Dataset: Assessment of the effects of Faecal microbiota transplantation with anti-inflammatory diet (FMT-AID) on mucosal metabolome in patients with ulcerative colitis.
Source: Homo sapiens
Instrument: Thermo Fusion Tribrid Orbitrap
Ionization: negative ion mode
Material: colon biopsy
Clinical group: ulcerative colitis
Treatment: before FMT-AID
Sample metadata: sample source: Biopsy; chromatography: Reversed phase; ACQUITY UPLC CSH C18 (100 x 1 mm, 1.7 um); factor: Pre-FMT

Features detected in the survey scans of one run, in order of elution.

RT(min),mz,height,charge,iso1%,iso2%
4.63,262.0392,1.7e4,-,-,-
4.63,188.0928,1.0e4,-,-,-
4.63,157.9009,1.0e4,-,-,-
4.63,293.1146,8.1e3,-,-,-
4.63,143.9335,8.1e3,-,-,-
4.63,201.1133,7.5e3,-,-,-
4.66,326.1248,3.1e4,-,-,-
4.66,447.1922,2.4e4,-,-,-
4.66,201.1245,2.0e4,-,-,-
4.66,423.0019,1.8e4,-,-,-
4.66,235.0824,1.5e4,-,-,-
4.66,154.9750,1.2e4,-,-,-
4.66,489.2317,1.2e4,-,-,-
4.66,162.9336,1.1e4,-,-,-
4.66,437.8486,9.9e3,-,-,-
4.66,342.1673,9.8e3,-,-,-
4.66,159.0298,9.2e3,-,-,-
4.66,248.9190,7.2e3,-,-,-
4.69,91.0130,5.1e4,-,-,-
4.69,809.3807,4.4e4,1,37,-
4.69,257.9138,3.1e4,-,-,-
4.69,477.5659,2.4e4,-,-,-
4.69,663.1300,1.9e4,-,-,-
4.69,299.0635,1.6e4,-,-,-
4.69,376.0864,1.1e4,-,-,-
4.69,116.9422,9.8e3,-,-,-
4.69,653.1028,9.8e3,-,-,-
4.69,443.8657,7.9e3,-,-,-
4.69,279.1353,7.1e3,-,-,-
4.69,161.0818,7.0e3,-,-,-
4.69,183.0662,6.7e3,-,-,-
4.69,222.9496,6.6e3,-,-,-
4.72,573.1190,5.1e4,1,20,-
4.72,281.0781,3.8e4,-,-,-
4.72,276.0185,3.0e4,-,-,-
4.72,187.1088,2.5e4,-,-,-
4.72,284.9913,1.7e4,-,-,-
4.72,640.1028,1.7e4,-,-,-
4.72,447.2100,1.3e4,-,-,-
4.72,314.1724,1.2e4,-,-,-
4.72,146.0458,9.5e3,-,-,-
4.72,205.9327,9.5e3,-,-,-
4.72,240.9030,8.5e3,-,-,-
4.72,633.1195,8.5e3,-,-,-
4.72,440.2154,6.7e3,-,-,-
4.75,531.3151,4.8e4,1,26,-
4.75,113.0606,8.3e3,-,-,-
4.75,168.9906,7.7e3,-,-,-
4.75,173.1183,7.5e3,-,-,-
4.75,305.9318,7.1e3,-,-,-
4.75,169.0506,7.1e3,-,-,-
4.78,271.0590,6.6e4,1,11,-
4.78,267.0737,5.8e4,-,-,-
4.78,353.1468,1.3e4,-,-,-
4.78,227.8945,9.4e3,-,-,-
4.78,277.8769,8.1e3,-,-,-
4.78,127.0035,7.3e3,-,-,-
4.78,268.8686,6.9e3,-,-,-
4.81,449.5883,2.0e4,-,-,-
4.81,651.3000,1.8e4,-,-,-
4.81,251.1137,1.5e4,-,-,-
4.81,165.0193,8.0e3,-,-,-
4.81,444.2466,7.9e3,-,-,-
4.81,325.9013,7.2e3,-,-,-
4.84,334.1410,2.9e4,-,-,-
4.84,374.1570,2.4e4,-,-,-
4.84,368.1692,2.3e4,-,-,-
4.84,156.0665,2.2e4,-,-,-
4.84,300.1818,2.0e4,-,-,-
4.84,454.2311,1.1e4,-,-,-
4.84,513.3409,1.1e4,-,-,-
4.84,430.1398,9.2e3,-,-,-
4.84,598.3575,8.7e3,-,-,-
4.84,495.0868,8.2e3,-,-,-
4.84,445.1046,7.6e3,-,-,-
4.84,154.9961,6.2e3,-,-,-
4.84,607.0781,5.6e3,-,-,-
4.87,153.0192,2.0e4,-,-,-
4.87,309.8566,6.7e3,-,-,-
4.87,232.9351,6.0e3,-,-,-
4.90,259.1301,3.4e4,-,-,-
4.90,245.1144,3.4e4,-,-,-
4.90,387.0254,3.3e4,-,-,-
4.90,457.5857,2.8e4,2,37,-
4.90,404.0156,2.6e4,-,-,-
4.90,506.2008,2.4e4,-,-,-
4.90,345.1781,2.4e4,-,-,-
4.90,364.1516,1.4e4,-,-,-
4.90,238.9969,1.3e4,-,-,-
4.90,89.0150,1.2e4,-,-,-
4.90,412.2204,1.2e4,-,-,-
4.90,208.9345,8.9e3,-,-,-
4.93,90.9938,4.8e4,-,-,-
4.93,464.2503,3.4e4,-,-,-
4.93,146.9232,3.3e4,-,-,-
4.93,318.0288,2.7e4,-,-,-
4.93,348.0615,2.3e4,-,-,-
4.93,277.1196,2.1e4,-,-,-
4.93,449.1794,2.1e4,-,-,-
4.93,88.0402,2.1e4,-,-,-
